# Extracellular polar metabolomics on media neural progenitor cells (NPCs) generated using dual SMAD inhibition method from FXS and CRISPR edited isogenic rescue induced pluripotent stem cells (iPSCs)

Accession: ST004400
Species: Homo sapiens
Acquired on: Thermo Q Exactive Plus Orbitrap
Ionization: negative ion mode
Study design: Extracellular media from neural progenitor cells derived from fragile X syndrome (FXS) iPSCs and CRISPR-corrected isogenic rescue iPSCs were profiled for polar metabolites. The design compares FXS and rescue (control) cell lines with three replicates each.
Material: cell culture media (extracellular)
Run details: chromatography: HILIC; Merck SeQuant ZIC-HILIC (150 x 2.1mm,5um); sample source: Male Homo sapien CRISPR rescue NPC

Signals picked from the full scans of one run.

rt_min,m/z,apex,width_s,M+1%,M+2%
2.68,89.023,1.8e6,32,-,-
2.68,125.023,9.4e5,24,-,-
2.70,132.056,3.7e6,9,-,-
2.70,83.024,3.5e6,22,3,-
2.70,109.039,3.0e6,29,-,-
2.70,131.035,1.5e6,9,-,-
2.70,130.040,1.2e6,47,-,-
2.70,92.024,1.1e6,19,-,-
2.70,136.050,9.2e5,46,-,-
2.70,107.043,7.9e5,34,-,-
2.73,91.029,1.9e6,37,-,-
2.73,82.028,1.2e6,19,4,10
2.73,124.050,7.2e5,36,-,-
2.85,232.924,9.8e5,37,-,-
2.85,128.034,9.2e5,73,-,-
2.87,154.946,1.9e6,22,-,-
2.87,115.039,1.1e6,20,-,-
2.87,194.905,8.0e5,161,-,-
2.89,94.979,9.6e6,9,-,-
2.89,132.056,2.8e6,12,-,-
2.89,116.927,8.3e5,52,-,-
2.92,131.035,1.0e6,9,8,-
2.94,172.957,4.4e6,29,-,-
2.94,90.008,7.3e5,36,-,-
2.99,135.011,7.3e5,6,-,-
3.06,91.029,1.3e6,9,-,-
3.09,135.011,3.4e6,7,-,-
3.11,134.046,5.5e6,17,-,-
3.11,89.023,1.6e6,6,-,-
3.11,125.023,1.1e6,43,-,-
3.13,126.935,2.6e7,6,-,-
3.13,128.932,1.8e7,6,-,-
3.13,106.040,1.4e7,14,-,-
3.13,82.945,9.7e6,6,-,-
3.13,132.056,3.6e6,11,-,-
3.13,130.929,3.0e6,6,-,-
3.13,90.008,9.5e5,7,-,-
3.16,353.049,2.6e7,15,21,4
3.16,176.020,7.3e5,16,22,-
3.18,82.945,1.8e7,4,1,-
3.18,89.023,1.5e6,4,7,-
3.21,126.935,4.8e7,10,2,69
3.21,130.929,5.6e6,10,3,-
3.21,83.024,2.9e6,6,-,-
3.21,109.039,2.7e6,4,-,-
3.21,121.040,1.4e6,29,-,-
3.21,131.035,1.1e6,6,-,-
3.21,136.050,8.2e5,13,-,-
3.21,107.043,7.8e5,19,-,-
3.23,84.942,1.2e7,6,1,18
3.23,132.056,2.6e6,6,-,-
3.23,133.051,8.6e5,7,-,-
3.28,80.964,7.2e5,6,-,-
3.32,82.028,9.9e5,6,-,-
3.37,106.040,1.1e7,6,-,-
3.40,94.979,9.5e6,13,-,-
3.40,132.056,3.0e6,27,-,-
3.40,83.024,2.9e6,30,-,-
3.40,131.035,1.2e6,9,10,-
3.56,94.979,9.8e6,4,-,-
3.56,154.946,2.0e6,17,-,-
3.63,94.979,8.9e6,9,-,-
3.66,106.040,1.3e7,36,-,-
3.66,131.035,1.4e6,10,-,-
3.66,133.991,1.4e6,14,-,-
3.66,137.035,1.0e6,26,-,-
3.71,150.055,1.9e6,16,9,-
3.71,80.964,8.6e5,123,-,-
3.73,168.066,7.9e6,16,8,-
3.73,131.035,1.1e6,6,-,-
3.78,94.979,9.6e6,4,-,-
3.85,131.035,1.0e6,6,-,-
3.90,132.056,3.0e6,9,-,-
3.92,136.990,7.8e5,14,-,-
3.97,94.979,1.0e7,13,-,-
3.99,131.035,1.4e6,13,-,-
4.04,154.946,2.2e6,19,-,-
4.11,94.979,1.1e7,12,-,-
4.21,107.035,7.9e6,76,-,-
4.21,132.056,3.4e6,24,-,-
4.21,109.039,2.7e6,27,-,-
4.21,91.029,1.9e6,96,5,-
4.21,121.051,1.6e6,76,6,-
4.21,131.035,1.4e6,13,8,27
4.21,120.056,1.3e6,76,6,7
4.21,92.024,1.2e6,37,-,-
4.21,148.051,1.2e6,43,8,-
4.21,130.040,1.2e6,37,-,-
4.21,134.035,1.2e6,43,7,-
4.21,82.028,1.2e6,42,-,-
4.21,133.051,1.1e6,37,-,-
4.21,163.062,1.1e6,14,-,-
4.21,136.051,1.0e6,36,-,-
4.21,105.045,9.7e5,29,8,78
4.21,122.035,9.6e5,33,-,-
4.21,90.008,7.7e5,110,-,-
4.23,106.040,1.3e7,39,6,-
4.23,94.979,1.0e7,4,-,-
4.26,220.101,1.4e7,19,10,4
4.26,87.007,2.4e6,16,-,-
4.28,94.979,1.1e7,6,-,-
4.28,92.974,3.9e6,14,2,40
4.28,109.039,2.2e6,9,-,-
4.33,110.975,1.8e6,13,-,-
4.38,94.979,1.1e7,10,-,-
4.38,132.056,2.4e6,13,-,-
4.40,125.023,9.3e5,43,-,-
4.45,218.103,1.4e7,22,10,-
4.47,83.024,1.7e6,7,-,-
4.47,131.035,7.8e5,10,-,-
4.52,82.953,5.4e6,6,-,-
4.57,94.979,1.2e7,7,-,-
4.57,82.953,7.7e6,10,-,-
4.57,84.950,2.8e6,11,-,-
4.59,131.035,1.2e6,6,-,-
4.69,132.056,3.3e6,10,-,-
4.71,83.024,3.7e6,29,4,-
4.71,125.023,1.1e6,14,-,-
4.74,164.071,2.0e7,6,-,-
4.76,89.023,1.8e6,99,-,-
4.78,94.979,1.3e7,10,-,-
4.81,109.039,3.1e6,27,-,-
4.81,131.035,1.2e6,9,-,-
4.83,164.071,3.1e7,11,10,-
4.83,147.044,1.3e6,16,-,-
4.83,125.023,1.2e6,14,-,-
4.83,237.124,1.1e6,151,-,-
4.84,338.037,2.3e6,17,12,8
4.90,132.056,3.6e6,19,-,-
4.90,131.035,1.7e6,6,7,-
4.90,92.024,1.2e6,34,-,-
4.90,105.045,1.1e6,46,9,-
4.90,121.040,8.7e5,71,-,-
4.93,89.023,3.5e6,6,-,-
4.97,154.946,2.4e6,20,-,-
5.00,131.035,1.1e6,7,-,-
5.02,192.087,8.2e5,39,9,-
5.05,94.979,1.5e7,11,-,-
5.05,232.924,1.6e6,39,-,-
5.07,89.023,8.9e7,9,-,-
5.07,132.056,1.7e6,4,-,-
5.07,173.957,7.8e5,21,-,-
5.09,156.962,1.8e6,13,-,-
5.12,135.030,1.9e6,16,5,-
5.12,131.035,1.3e6,4,-,-
5.14,94.979,1.5e7,14,-,-
5.14,172.957,7.6e6,21,-,-
5.14,154.946,3.3e6,13,-,-
5.14,251.071,1.3e6,12,9,-
5.14,89.020,8.3e5,9,-,-
5.16,90.026,3.5e6,13,-,-
5.16,187.041,2.1e6,13,8,4
5.16,95.979,8.1e5,20,-,-
5.19,89.023,1.0e8,10,0,1
5.19,132.056,2.8e6,7,-,-
5.19,134.035,1.1e6,11,-,-
5.19,131.089,8.6e5,6,-,-
5.21,131.035,1.1e6,7,-,-
5.28,132.056,2.7e6,6,-,-
5.28,109.039,2.4e6,6,-,-
5.28,146.965,1.2e6,9,-,-
5.28,131.034,9.7e5,9,-,-
5.28,133.051,7.8e5,6,-,-
5.28,313.931,7.7e5,7,-,-
5.33,89.023,5.5e7,6,-,-
5.33,130.086,3.5e7,34,7,1
5.33,125.023,9.8e5,7,-,-
5.35,209.948,7.9e5,6,-,-
5.36,411.057,1.4e6,6,17,10
5.43,132.056,3.1e6,14,-,-
5.43,131.035,2.1e6,6,6,-
5.43,118.040,1.6e6,14,-,-
5.43,120.055,1.5e6,11,-,-
5.43,130.040,1.3e6,13,-,-
5.43,148.051,1.2e6,8,-,-
5.45,79.955,1.7e6,4,-,-
5.47,259.073,1.1e6,35,-,-
5.50,131.035,8.6e5,6,-,-
5.52,79.955,3.9e6,6,-,-
5.54,106.040,9.2e6,6,-,-
5.54,76.969,5.0e6,6,-,-
5.54,79.953,7.2e5,7,-,-
5.55,236.976,1.5e6,13,-,-
5.57,475.177,1.4e6,13,-,-
5.57,235.076,1.0e7,3,-,-
5.59,237.091,1.1e9,17,9,4
5.59,497.173,2.4e6,46,-,-
5.59,475.190,1.6e8,14,19,8
5.59,238.089,5.1e6,17,-,-
5.61,95.979,1.3e6,11,-,-
5.61,80.964,7.2e5,6,-,-
5.62,237.101,4.1e6,17,-,-
5.62,237.068,1.5e6,14,-,-
5.62,237.072,1.5e6,17,-,-
5.64,128.034,4.4e7,15,6,-
5.64,79.955,4.3e6,7,-,-
5.64,240.090,4.1e6,17,-,-
5.64,478.188,2.3e6,14,12,-
5.64,131.090,2.2e6,18,-,-
5.64,237.128,2.1e6,4,-,-
5.64,237.118,1.1e6,13,-,-
5.64,713.290,1.1e6,14,42,-
5.64,235.076,2.7e6,3,-,-
5.64,240.098,9.0e5,14,-,-
5.64,251.071,8.3e5,3,-,-
5.66,134.046,4.5e6,6,-,-
5.66,91.029,1.3e6,8,-,-
5.66,125.023,1.2e6,27,-,-
5.66,118.040,1.2e6,4,-,-
5.66,237.064,1.1e6,3,-,-
5.68,237.107,2.2e6,4,-,-
5.71,75.007,1.0e6,150,-,-
5.73,76.969,5.8e6,6,-,-
5.73,79.955,3.7e6,6,-,-
5.73,131.034,7.7e5,14,-,-
5.75,94.979,2.2e7,31,-,-
5.75,95.979,1.1e6,6,-,-
5.75,80.964,8.4e5,8,-,-
5.78,106.040,1.3e7,8,5,-
5.78,89.023,7.5e6,16,-,-
5.78,148.043,3.3e6,11,15,-
5.78,83.024,2.8e6,6,-,-
5.78,82.028,1.3e6,6,-,-
5.78,121.051,1.1e6,14,-,-
5.78,105.045,1.0e6,10,-,-
5.78,130.040,1.0e6,7,-,-
5.78,75.007,8.9e5,54,-,-
5.82,203.082,3.3e6,16,17,-
5.87,79.955,8.5e5,8,-,-
5.87,113.023,7.4e5,310,-,-
5.89,80.964,7.5e5,6,-,-
5.94,94.979,2.4e7,16,-,-
5.97,76.969,6.9e6,14,-,-
5.97,107.035,6.6e6,26,4,-
5.97,145.051,2.5e6,24,7,4
5.97,131.035,1.7e6,6,-,-
5.97,124.990,1.2e6,11,-,-
5.97,91.029,1.2e6,7,5,-
5.97,157.051,1.2e6,9,8,-
5.97,148.051,1.1e6,34,-,-
5.97,130.040,1.1e6,23,7,-
5.97,120.056,1.0e6,23,-,-
5.97,92.024,9.2e5,33,-,-
5.97,136.050,7.8e5,34,-,-
5.97,133.051,7.3e5,9,-,-
5.99,411.057,5.1e6,16,-,-
5.99,154.946,1.9e6,6,-,-
6.01,125.023,1.2e6,19,-,-
6.01,133.013,1.1e6,16,-,-
6.01,96.976,8.7e5,91,-,-
6.01,80.964,7.5e5,54,-,-
6.02,412.058,8.2e5,16,-,-
6.04,489.034,2.0e6,15,22,15
6.11,172.957,8.8e6,10,-,-
6.11,91.029,9.5e5,11,-,-
6.16,154.946,4.3e6,6,-,-
6.18,94.979,2.4e7,10,-,-
6.25,109.039,2.5e6,34,6,-
6.25,83.024,1.8e6,31,-,-
6.25,131.034,1.4e6,19,-,-
6.25,91.029,1.3e6,7,-,-
6.25,134.035,1.1e6,23,-,-
6.25,122.035,1.0e6,24,-,-
6.25,133.051,9.0e5,9,-,-
6.32,76.969,6.6e6,7,-,-
6.32,129.018,1.2e6,17,-,-
6.37,191.019,8.5e5,16,8,-
6.39,94.979,2.5e7,13,-,-
6.39,122.975,4.3e6,84,-,-
6.39,128.034,1.5e6,17,-,-
6.39,117.074,1.5e6,7,-,-
6.39,121.051,1.4e6,34,-,-
6.39,91.029,1.1e6,7,-,-
6.39,106.980,8.7e5,39,-,-
6.39,134.035,8.4e5,9,-,-
6.39,159.067,7.7e5,6,-,-
6.39,90.008,7.7e5,9,-,-
6.39,133.051,7.2e5,6,-,-
6.42,76.969,6.3e6,4,-,-
6.42,166.053,1.3e6,96,-,-
6.47,116.070,3.1e7,14,-,-
6.47,290.037,7.3e5,16,-,-
6.47,101.023,7.3e5,29,-,-
6.49,152.001,7.7e5,54,-,-
6.54,131.035,1.9e6,6,-,-
6.54,121.051,1.5e6,7,-,-
6.54,91.029,1.1e6,6,-,-
6.54,114.055,7.4e5,6,-,-
6.61,154.946,5.5e6,26,-,-
6.61,161.045,3.5e6,277,-,-
6.63,76.969,6.4e6,13,-,-
6.68,94.979,2.5e7,14,-,-
6.70,76.969,7.0e6,7,-,-
6.70,96.976,9.8e5,13,-,-
6.70,140.985,7.3e5,71,-,-
6.73,114.055,1.7e7,14,6,1
6.75,237.124,9.5e5,79,14,-
6.78,180.066,3.0e7,14,10,1
6.78,192.087,2.1e6,34,9,-
6.78,383.123,1.8e6,13,20,-
6.78,354.032,5.5e6,13,15,6
6.78,237.124,7.3e5,71,-,-
6.80,94.979,2.6e7,14,-,-
6.80,96.976,1.0e6,14,-,-
6.82,76.969,7.0e6,6,-,-
6.82,154.946,4.6e6,6,-,-
6.85,170.996,8.1e5,79,-,-
6.87,216.098,4.6e6,17,9,-
6.89,76.969,6.9e6,7,-,-
6.94,116.070,1.2e6,10,-,-
6.97,120.065,8.6e5,21,-,-
6.99,91.029,1.1e6,30,-,-
6.99,131.035,8.6e5,6,-,-
6.99,106.980,8.1e5,29,-,-
7.01,174.954,1.1e6,70,-,-
7.06,94.979,2.8e7,10,-,-
7.06,76.969,7.3e6,7,-,-
7.06,292.892,1.3e6,29,-,-
7.08,172.957,1.6e7,64,-,-
7.08,154.946,6.5e6,16,-,-
7.08,310.902,9.0e5,31,-,-
7.11,173.957,1.7e6,70,15,-
7.11,125.023,1.3e6,76,-,-
7.11,101.023,8.4e5,31,-,-
7.13,135.029,7.3e6,11,5,-
7.13,83.024,2.0e6,10,-,-
7.13,96.976,1.0e6,17,-,-
7.13,133.051,7.1e5,7,-,-
7.16,94.979,2.8e7,11,-,-
7.16,290.088,1.7e6,10,11,2
7.23,107.035,5.1e6,30,-,-
7.23,118.040,1.0e6,6,-,-
7.23,130.040,8.2e5,6,-,-
7.23,133.051,7.2e5,7,-,-
7.28,80.915,2.4e6,7,-,-
7.33,254.882,7.6e5,11,-,-
7.33,252.884,7.2e5,10,-,-
7.35,78.917,2.4e6,13,-,-
7.35,197.807,1.4e6,14,-,-
7.37,135.029,7.2e6,9,-,-
7.37,165.039,1.5e6,14,6,-
7.37,171.067,1.0e6,6,-,-
7.37,133.051,9.6e5,6,-,-
7.37,136.050,7.8e5,6,-,-
7.39,128.034,1.6e6,40,-,-
7.42,94.979,1.7e7,10,-,-
7.42,208.934,1.3e7,21,-,-
7.42,210.931,5.4e6,21,-,-
7.42,209.934,1.4e6,21,11,42
7.42,132.867,7.8e5,29,-,-
7.44,92.927,2.2e6,13,-,-
7.44,133.013,1.6e6,9,5,-
7.44,164.839,8.8e5,9,-,-
7.44,162.841,8.5e5,17,-,-
7.44,330.919,7.5e5,13,-,-
7.45,258.921,7.0e5,13,-,-
7.47,363.023,9.2e5,13,14,-
7.47,133.050,9.0e5,31,-,-
7.47,163.061,9.0e5,19,-,-
7.47,312.908,8.3e5,13,25,40
7.49,94.924,1.4e6,10,-,-
7.49,285.046,5.8e6,11,4,3
7.51,217.048,4.5e7,14,7,34
7.51,181.071,9.3e6,16,6,-
7.51,232.924,4.4e6,13,-,-
7.51,286.912,3.7e6,13,-,-
7.51,117.018,1.9e6,9,-,-
7.51,288.909,1.6e6,14,-,-
7.54,130.888,4.2e6,11,12,41
7.54,128.891,3.6e6,11,15,-
7.54,96.968,3.5e6,14,-,-
7.54,284.049,1.6e6,11,-,-
7.54,406.902,1.3e6,10,21,14
7.56,94.979,1.6e7,7,-,-
7.56,220.048,1.0e6,14,24,-
7.59,128.034,3.2e6,13,-,-
7.59,107.035,2.6e6,7,-,-
7.59,117.018,2.6e6,19,8,-
7.59,280.104,1.4e6,10,13,6
7.59,129.018,1.1e6,9,8,-
7.59,302.066,8.1e5,17,12,-
7.61,89.023,5.3e6,86,-,-
7.61,160.841,1.0e6,26,-,-
7.61,162.838,9.5e5,26,-,-
7.63,369.121,8.5e5,9,14,4
7.63,71.012,7.1e5,6,-,-
7.66,195.810,1.1e6,11,-,-
7.68,76.969,6.9e6,30,-,-
7.70,107.035,3.5e6,6,-,-
7.70,143.034,1.5e6,7,-,-
7.70,96.976,9.2e5,6,-,-
7.73,293.010,2.8e6,10,7,36
7.75,215.032,7.6e7,20,7,34
7.78,125.023,2.0e6,11,-,-
7.78,87.007,1.3e6,6,-,-
7.78,75.007,1.2e6,70,-,-
7.80,89.023,7.7e6,10,-,-
7.80,106.040,6.5e6,6,-,-
7.80,143.034,2.2e6,6,-,-
7.80,145.051,1.6e6,6,-,-
